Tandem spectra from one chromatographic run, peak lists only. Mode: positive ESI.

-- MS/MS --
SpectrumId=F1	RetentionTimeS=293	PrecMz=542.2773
136.077 | 34; 155.081 | 20; 183.149 | 24; 185.089 | 22; 213.082 | 59
217.133 | 24; 229.158 | 17; 266.127 | 100; 280.148 | 19; 294.118 | 25
312.157 | 19; 328.143 | 30; 329.153 | 17; 342.229 | 19

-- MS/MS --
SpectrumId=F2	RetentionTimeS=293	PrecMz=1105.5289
360.181 | 10; 399.212 | 8; 439.237 | 8; 581.251 | 7; 594.243 | 8
603.275 | 7; 634.696 | 8; 645.983 | 7; 652.278 | 7; 682.164 | 8
781.246 | 8; 1023.213 | 9; 1103.212 | 8; 1105.526 | 100

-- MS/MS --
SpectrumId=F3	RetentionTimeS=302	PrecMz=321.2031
77.038 | 10; 85.076 | 10; 95.082 | 9; 105.033 | 9; 136.089 | 10
145.070 | 11; 160.115 | 15; 173.137 | 9; 191.083 | 11; 193.118 | 13
303.190 | 100; 304.193 | 34; 305.202 | 14; 321.204 | 31

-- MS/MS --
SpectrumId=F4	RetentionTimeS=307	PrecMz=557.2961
126.056 | 18; 129.103 | 18; 183.148 | 12; 263.138 | 100; 264.112 | 31
264.141 | 26; 266.118 | 16; 280.142 | 26; 281.144 | 16; 292.111 | 12
295.163 | 68; 305.170 | 13; 360.193 | 75; 361.194 | 36

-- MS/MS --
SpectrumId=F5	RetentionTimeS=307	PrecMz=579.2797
120.079 | 17; 235.105 | 15; 266.126 | 15; 317.145 | 12; 324.205 | 13
335.159 | 19; 360.184 | 14; 382.175 | 15; 383.173 | 11; 432.210 | 61
433.211 | 16; 551.251 | 10; 577.349 | 22; 579.276 | 100

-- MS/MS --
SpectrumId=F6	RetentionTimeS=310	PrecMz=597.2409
98.985 | 7; 129.099 | 3; 155.009 | 22; 173.019 | 3; 211.037 | 6
215.200 | 4; 229.046 | 7; 234.978 | 3; 247.055 | 3; 271.226 | 100
272.228 | 21; 273.232 | 5; 291.002 | 6; 309.017 | 3

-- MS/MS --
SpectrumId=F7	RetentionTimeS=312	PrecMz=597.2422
97.101 | 7; 98.984 | 5; 130.066 | 3; 155.010 | 32; 201.122 | 3
229.046 | 7; 234.977 | 4; 271.227 | 100; 272.228 | 23; 273.233 | 3
290.998 | 5; 299.105 | 3; 313.109 | 3; 407.217 | 7

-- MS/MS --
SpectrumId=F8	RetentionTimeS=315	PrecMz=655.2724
110.071 | 3; 120.078 | 2; 171.113 | 2; 230.111 | 2; 323.224 | 2
324.204 | 2; 360.189 | 2; 361.176 | 2; 401.155 | 2; 583.275 | 2
595.254 | 2; 596.257 | 3; 597.270 | 2; 655.273 | 100

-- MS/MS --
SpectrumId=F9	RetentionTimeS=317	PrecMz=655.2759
125.133 | 5; 143.094 | 5; 155.012 | 6; 234.968 | 5; 244.134 | 10
265.129 | 6; 266.123 | 5; 308.136 | 7; 311.255 | 7; 360.185 | 9
361.192 | 6; 415.232 | 5; 514.110 | 6; 655.277 | 100

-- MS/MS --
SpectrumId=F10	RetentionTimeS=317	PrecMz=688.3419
116.069 | 10; 116.088 | 11; 183.148 | 38; 211.144 | 56; 217.123 | 11
229.154 | 13; 326.206 | 31; 327.216 | 12; 335.148 | 100; 336.148 | 21
363.143 | 36; 364.149 | 17; 460.193 | 21; 652.207 | 10

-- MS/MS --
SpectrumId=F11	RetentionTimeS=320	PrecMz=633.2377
123.121 | 3; 129.102 | 3; 176.992 | 13; 195.001 | 25; 229.217 | 4
256.957 | 11; 269.039 | 6; 274.965 | 6; 285.241 | 55; 286.245 | 15
330.996 | 7; 349.005 | 100; 350.007 | 11; 633.237 | 9

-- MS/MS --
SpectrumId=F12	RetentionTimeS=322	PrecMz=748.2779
109.100 | 3; 234.976 | 4; 243.230 | 7; 252.984 | 8; 291.004 | 5
299.257 | 100; 300.260 | 31; 309.009 | 3; 326.205 | 3; 388.983 | 3
406.985 | 4; 450.030 | 11; 451.038 | 3; 748.278 | 4

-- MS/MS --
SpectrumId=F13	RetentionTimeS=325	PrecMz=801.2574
176.994 | 7; 229.148 | 8; 256.961 | 8; 269.039 | 7; 299.255 | 40
330.992 | 26; 349.005 | 19; 405.019 | 11; 410.951 | 11; 484.992 | 17
503.008 | 100; 504.015 | 12; 505.011 | 10; 801.257 | 23

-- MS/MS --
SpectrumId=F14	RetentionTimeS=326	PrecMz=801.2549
225.083 | 12; 256.957 | 25; 274.967 | 16; 285.231 | 23; 299.255 | 55
300.258 | 35; 308.141 | 12; 330.994 | 23; 349.003 | 26; 410.954 | 15
484.987 | 19; 503.008 | 100; 504.007 | 16; 801.250 | 26

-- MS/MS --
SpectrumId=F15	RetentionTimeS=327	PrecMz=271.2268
79.052 | 87; 91.052 | 62; 106.087 | 100; 107.060 | 64; 129.107 | 62
136.930 | 72; 145.104 | 53; 146.982 | 54; 183.148 | 61; 185.074 | 58
186.111 | 52; 211.161 | 57; 237.017 | 53; 256.264 | 83

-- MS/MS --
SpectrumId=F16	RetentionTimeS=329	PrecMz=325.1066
129.102 | 10; 136.930 | 13; 167.060 | 60; 168.060 | 11; 185.071 | 89
186.073 | 12; 195.052 | 21; 196.063 | 10; 212.086 | 11; 213.066 | 34
234.910 | 13; 262.129 | 11; 280.143 | 100; 281.147 | 32

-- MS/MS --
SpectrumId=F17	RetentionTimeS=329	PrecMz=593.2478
129.105 | 20; 137.130 | 28; 217.133 | 20; 233.188 | 33; 263.143 | 21
280.146 | 22; 285.249 | 19; 291.002 | 20; 297.241 | 100; 298.257 | 20
299.260 | 29; 307.178 | 20; 308.138 | 19; 422.204 | 21

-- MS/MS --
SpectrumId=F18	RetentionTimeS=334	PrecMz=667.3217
167.061 | 5; 185.069 | 3; 195.050 | 3; 198.975 | 3; 213.069 | 6
264.112 | 79; 265.116 | 22; 292.106 | 100; 293.111 | 19; 294.106 | 4
299.259 | 5; 308.942 | 4; 370.987 | 3; 622.025 | 8

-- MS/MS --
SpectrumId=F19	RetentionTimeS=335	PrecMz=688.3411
116.071 | 12; 183.149 | 64; 184.149 | 11; 211.143 | 59; 212.145 | 8
229.152 | 11; 250.059 | 9; 268.071 | 26; 326.207 | 27; 335.149 | 100
336.152 | 16; 363.145 | 59; 364.145 | 19; 460.196 | 16

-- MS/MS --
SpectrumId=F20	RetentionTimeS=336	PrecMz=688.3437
116.072 | 12; 183.149 | 71; 184.152 | 9; 211.143 | 85; 212.147 | 16
229.156 | 13; 250.061 | 16; 268.071 | 23; 326.206 | 22; 335.150 | 100
336.153 | 22; 363.143 | 64; 364.146 | 14; 460.194 | 16

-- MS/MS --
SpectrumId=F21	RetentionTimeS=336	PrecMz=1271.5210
151.088 | 3; 176.991 | 3; 299.257 | 29; 300.261 | 10; 301.259 | 3
330.991 | 3; 349.005 | 77; 350.008 | 9; 453.190 | 3; 647.255 | 100
648.258 | 31; 649.264 | 9; 650.255 | 3; 676.004 | 3

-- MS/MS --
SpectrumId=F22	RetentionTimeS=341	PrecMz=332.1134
136.931 | 79; 154.943 | 66; 190.964 | 18; 192.956 | 44; 210.968 | 24
216.894 | 42; 228.979 | 35; 234.909 | 100; 238.896 | 19; 252.918 | 53
270.928 | 49; 272.923 | 32; 290.932 | 59; 308.941 | 53

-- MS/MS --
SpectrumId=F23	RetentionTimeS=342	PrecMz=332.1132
93.076 | 18; 109.097 | 18; 136.931 | 100; 154.943 | 43; 172.951 | 29
192.958 | 22; 210.966 | 23; 216.896 | 34; 234.907 | 54; 252.919 | 68
270.930 | 28; 272.926 | 69; 290.934 | 88; 308.945 | 40

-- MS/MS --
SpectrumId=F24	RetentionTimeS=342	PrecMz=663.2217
116.071 | 13; 130.052 | 13; 154.943 | 14; 252.920 | 13; 290.932 | 26
299.260 | 20; 308.944 | 50; 346.960 | 16; 364.969 | 55; 382.980 | 26
437.186 | 20; 515.142 | 28; 571.176 | 100; 622.028 | 55

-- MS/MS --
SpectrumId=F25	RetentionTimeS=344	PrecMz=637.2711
93.070 | 7; 98.985 | 8; 129.057 | 17; 149.132 | 6; 155.012 | 26
211.036 | 8; 219.207 | 21; 229.049 | 13; 234.976 | 14; 237.220 | 7
309.012 | 9; 311.257 | 100; 312.259 | 33; 313.272 | 16

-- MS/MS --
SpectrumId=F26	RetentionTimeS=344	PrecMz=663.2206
234.906 | 20; 252.920 | 30; 270.929 | 29; 290.931 | 57; 299.248 | 26
308.946 | 96; 326.959 | 21; 346.960 | 25; 364.970 | 98; 435.185 | 21
515.149 | 36; 571.171 | 100; 572.176 | 31; 622.028 | 33

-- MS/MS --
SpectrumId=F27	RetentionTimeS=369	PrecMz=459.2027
100.078 | 3; 167.060 | 8; 185.073 | 16; 195.054 | 6; 213.064 | 11
214.070 | 4; 248.117 | 12; 249.122 | 5; 266.128 | 100; 266.174 | 4
267.132 | 17; 268.124 | 2; 294.125 | 5; 372.194 | 2

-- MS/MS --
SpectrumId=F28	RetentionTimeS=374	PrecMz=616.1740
102.060 | 6; 235.121 | 6; 297.179 | 7; 357.147 | 5; 470.105 | 6
535.226 | 5; 540.001 | 8; 544.198 | 5; 556.148 | 7; 557.159 | 44
558.162 | 24; 559.170 | 6; 614.172 | 15; 616.176 | 100

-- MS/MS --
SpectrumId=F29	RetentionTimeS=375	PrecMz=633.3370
107.060 | 11; 167.061 | 17; 183.151 | 12; 185.070 | 20; 195.112 | 9
211.141 | 15; 229.155 | 15; 280.142 | 100; 281.147 | 51; 308.139 | 86
309.138 | 17; 326.206 | 24; 416.284 | 18; 437.197 | 10

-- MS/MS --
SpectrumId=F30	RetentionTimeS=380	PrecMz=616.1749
110.068 | 2; 291.193 | 2; 347.184 | 3; 393.959 | 3; 413.961 | 2
498.140 | 5; 540.006 | 3; 555.178 | 4; 557.161 | 41; 557.270 | 3
558.165 | 16; 559.166 | 5; 614.175 | 7; 616.174 | 100

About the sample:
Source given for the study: environmental samples
Instrument: maXis
Preparation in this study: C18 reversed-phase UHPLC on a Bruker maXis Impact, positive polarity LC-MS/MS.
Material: bacterial isolate
Setting: cave
Project: Cave Bacteria Metabolic Profiling
Accession: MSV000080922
